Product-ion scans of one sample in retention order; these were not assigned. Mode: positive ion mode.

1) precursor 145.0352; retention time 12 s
Major, above 40% of base peak: 84.960 122.019
Moderate, 10-40%: 102.970 120.981
Minor, below 10%: 121.966 56.965 97.008 99.044 134.012 85.963 71.049 138.991 100.112 85.029 118.967 127.039 135.008 116.972

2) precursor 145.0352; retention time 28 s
Major, above 40% of base peak: 84.960 122.019
Moderate, 10-40%: 102.970 120.981
Minor, below 10%: 97.008 121.966 56.965 99.044 85.963 135.008 134.012 138.991 118.967 104.009 116.002

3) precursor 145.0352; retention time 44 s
Major, above 40% of base peak: 84.960 122.019
Moderate, 10-40%: 102.970 120.981
Minor, below 10%: 97.008 121.966 56.965 99.044 138.992 85.963 134.012 135.008 145.036

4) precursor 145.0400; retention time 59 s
Major, above 40% of base peak: 84.960 122.019
Moderate, 10-40%: 102.970 120.981
Minor, below 10%: 56.965 97.008 121.966 134.012 99.044 85.963 135.007 138.992 100.112 85.029

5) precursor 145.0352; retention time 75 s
Major, above 40% of base peak: 84.960 122.019
Moderate, 10-40%: 102.970 120.981
Minor, below 10%: 97.008 56.965 121.966 138.991 99.044 85.963 134.012 116.002 104.009 86.956

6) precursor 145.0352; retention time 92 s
Major, above 40% of base peak: 84.960 122.019
Moderate, 10-40%: 102.970 120.981
Minor, below 10%: 97.008 56.965 121.966 99.044 85.963 134.013 135.008 138.991 145.035 85.029 104.009

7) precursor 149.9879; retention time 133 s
Major, above 40% of base peak: 87.004
Moderate, 10-40%: 113.964 126.972 67.935 105.034 131.974 140.951 144.983 96.009 122.019 86.006
Minor, below 10%: 110.020 146.974 68.943 77.999 128.020 111.968 129.979

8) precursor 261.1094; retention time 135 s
Major, above 40% of base peak: 261.109
Moderate, 10-40%: 155.975
Minor, below 10%: 100.971 113.912 152.850 75.964

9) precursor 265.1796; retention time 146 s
Major, above 40% of base peak: 265.180 57.070
Moderate, 10-40%: 149.023
Minor, below 10%: 110.994

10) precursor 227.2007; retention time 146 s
Major, above 40% of base peak: 163.965 119.975
Moderate, 10-40%: 118.968 116.952 117.960 134.963 141.983 161.969 109.101 90.977 117.980 135.970
Minor, below 10%: 95.085 142.991 151.148 181.976 135.117 163.942

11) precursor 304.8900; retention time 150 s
Major, above 40% of base peak: 90.977
Moderate, 10-40%: 80.050 258.888
Minor, below 10%: 112.990 126.087

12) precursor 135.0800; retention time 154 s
Major, above 40% of base peak: 135.079 93.045 94.053
Moderate, 10-40%: 95.060 109.076 108.068
Minor, below 10%: 96.068 84.032 68.050 100.006 91.001 54.034 120.056 81.045 107.060 67.042 91.055 82.053

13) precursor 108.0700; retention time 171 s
Major, above 40% of base peak: 108.068
Moderate, 10-40%: 67.042 66.034 93.045 68.050
Minor, below 10%: 86.006 81.057 80.050 67.029 95.012 82.065 66.924

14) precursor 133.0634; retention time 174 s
Major, above 40% of base peak: 89.002 98.007
Moderate, 10-40%: 86.097 133.063 117.959 90.001
Minor, below 10%: 97.010 123.964 88.004 65.026 64.928 92.037 93.045 99.006 112.018 115.963 62.929

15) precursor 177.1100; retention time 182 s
Major, above 40% of base peak: 135.079 95.060 134.071 136.087 82.053
Moderate, 10-40%: 135.091 54.034 94.053 175.098 124.087
Minor, below 10%: 93.045 108.068

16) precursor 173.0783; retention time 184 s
Major, above 40% of base peak: 173.079
Moderate, 10-40%: 149.941
Minor, below 10%: 64.037 91.002 77.968

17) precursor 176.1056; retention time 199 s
Major, above 40% of base peak: 135.079 176.105 134.071 82.053
Moderate, 10-40%: 95.060 94.053 54.034 108.068 68.050
Minor, below 10%: 93.045 120.056 153.090 148.086 161.082 86.024 136.084 83.060 154.176

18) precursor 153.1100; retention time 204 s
Major, above 40% of base peak: 111.079 110.071 112.087 153.114
Moderate, 10-40%: 111.091 83.060 136.087 95.060 97.076 88.004
Minor, below 10%: 98.007 97.010 135.092 124.087 89.002 146.891 86.917 77.066

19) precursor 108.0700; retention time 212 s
Major, above 40% of base peak: 108.068
Moderate, 10-40%: 67.042 66.034 93.045 68.050
Minor, below 10%: 81.057 80.050 67.029 82.053 55.018

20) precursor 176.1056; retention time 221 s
Major, above 40% of base peak: 135.079 176.106 134.071 82.053
Moderate, 10-40%: 95.060 94.053 54.034 161.082
Minor, below 10%: 93.045 120.056 153.089 108.068 86.024 68.050 136.087 148.087 150.103 142.024

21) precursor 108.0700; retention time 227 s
Major, above 40% of base peak: 108.068
Moderate, 10-40%: 66.034 67.042 81.057
Minor, below 10%: 68.050 93.045 80.050 67.029 82.065 82.053 56.050

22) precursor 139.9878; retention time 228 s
Major, above 40% of base peak: 98.071 122.071
Moderate, 10-40%: 99.055 58.029
Minor, below 10%: 116.972 97.063 57.045 95.060 71.061 81.045 123.074 97.076 98.096 123.092 112.087 72.045 124.051 98.048

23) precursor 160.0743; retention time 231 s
Major, above 40% of base peak: 120.056 121.064
Moderate, 10-40%: 79.029 80.037 138.066 93.045 68.050 134.071 160.074 133.063
Minor, below 10%: 66.034 81.045 107.061 123.079 108.055 119.060 128.900 82.053

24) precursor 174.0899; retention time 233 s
Major, above 40% of base peak: 133.063 92.037 174.090
Moderate, 10-40%: 132.056 65.026 134.071 91.029 111.055 106.053 93.045
Minor, below 10%: 94.053 68.037 96.032 135.079 83.061 75.029 71.965

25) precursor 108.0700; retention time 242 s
Major, above 40% of base peak: 108.068
Moderate, 10-40%: 67.042 66.034 81.057 68.050
Minor, below 10%: 93.045 80.050 67.029 56.050 82.065 82.053

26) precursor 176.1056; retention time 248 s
Major, above 40% of base peak: 135.079 176.106 134.071 82.053 95.060
Moderate, 10-40%: 94.053 108.068 54.034
Minor, below 10%: 136.087 93.045 68.050 120.056 83.060 153.090 97.076 161.082 86.024 148.087

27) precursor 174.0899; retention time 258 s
Major, above 40% of base peak: 92.037 174.090 133.063 65.026
Moderate, 10-40%: 132.055 134.071 91.029 93.045 111.055
Minor, below 10%: 132.065

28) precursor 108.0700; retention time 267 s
Major, above 40% of base peak: 108.068
Moderate, 10-40%: 66.034 67.042 68.050 93.045
Minor, below 10%: 81.057 80.050 67.029 67.038 82.053 82.065 56.050

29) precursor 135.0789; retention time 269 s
Major, above 40% of base peak: 135.080 93.045 95.060 94.053 96.068 109.076
Moderate, 10-40%: 108.068
Minor, below 10%: 68.050 107.060 67.042 84.032 120.977 87.028 54.034

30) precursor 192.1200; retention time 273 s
Major, above 40% of base peak: 149.082
Moderate, 10-40%: 150.103
Minor, below 10%: 150.087 163.097 123.079 58.942

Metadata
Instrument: Q Exactive
Run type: blank
Method: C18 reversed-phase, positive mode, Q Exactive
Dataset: SEED - - part 1 Jan 2018
Tags: SEED, Human
MassIVE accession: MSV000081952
